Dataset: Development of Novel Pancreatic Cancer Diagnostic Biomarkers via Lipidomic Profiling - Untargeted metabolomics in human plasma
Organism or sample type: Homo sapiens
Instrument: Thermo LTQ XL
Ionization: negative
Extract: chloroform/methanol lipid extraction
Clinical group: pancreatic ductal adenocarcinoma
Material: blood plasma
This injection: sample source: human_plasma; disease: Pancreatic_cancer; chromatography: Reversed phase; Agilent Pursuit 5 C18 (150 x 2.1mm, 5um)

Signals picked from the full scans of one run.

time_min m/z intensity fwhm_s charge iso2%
5.97 316.946 3.9e4 19 - -
5.97 709.643 2.3e4 6 - -
6.04 719.530 8.4e4 7 1 -
6.04 787.518 1.1e4 3 - -
6.08 653.580 3.9e4 6 1 -
6.08 870.582 1.2e4 21 - -
6.13 172.966 8.4e3 8 - -
6.15 745.546 1.6e5 8 1 11
6.15 128.975 1.3e4 10 - -
6.15 139.006 1.0e4 19 - -
6.16 813.533 1.7e4 8 - -
6.22 554.476 1.4e4 3 - -
6.27 180.972 1.0e5 18 - -
6.27 384.933 1.6e4 15 - -
6.27 238.931 1.1e4 12 - -
6.29 248.959 1.5e5 17 - -
6.29 316.946 5.9e4 15 - -
6.30 113.989 1.2e4 19 - -
6.35 580.491 1.4e4 5 - -
6.37 733.545 4.1e4 8 1 -
6.39 774.524 2.1e4 8 - -
6.40 102.957 1.8e4 17 - -
6.42 112.985 5.2e5 63 - -
6.46 800.539 2.3e4 6 1 -
6.46 744.559 1.4e4 3 - -
6.53 824.539 9.3e4 9 1 -
6.53 128.974 2.0e4 12 - -
6.61 248.959 2.2e4 6 - -
6.61 172.966 1.3e4 15 - -
6.61 850.555 1.1e4 5 - -
6.65 800.539 2.5e4 6 1 -
6.65 826.555 2.2e4 7 1 -
6.73 747.562 2.0e5 9 1 10
6.75 737.533 7.1e3 6 - -
6.75 115.146 6.7e3 11 - -
6.83 850.556 6.3e4 9 1 15
6.89 773.576 2.5e4 8 1 -
6.89 250.144 1.8e4 32 - -
6.91 776.540 2.2e4 7 1 -
6.97 582.507 2.1e4 9 1 -
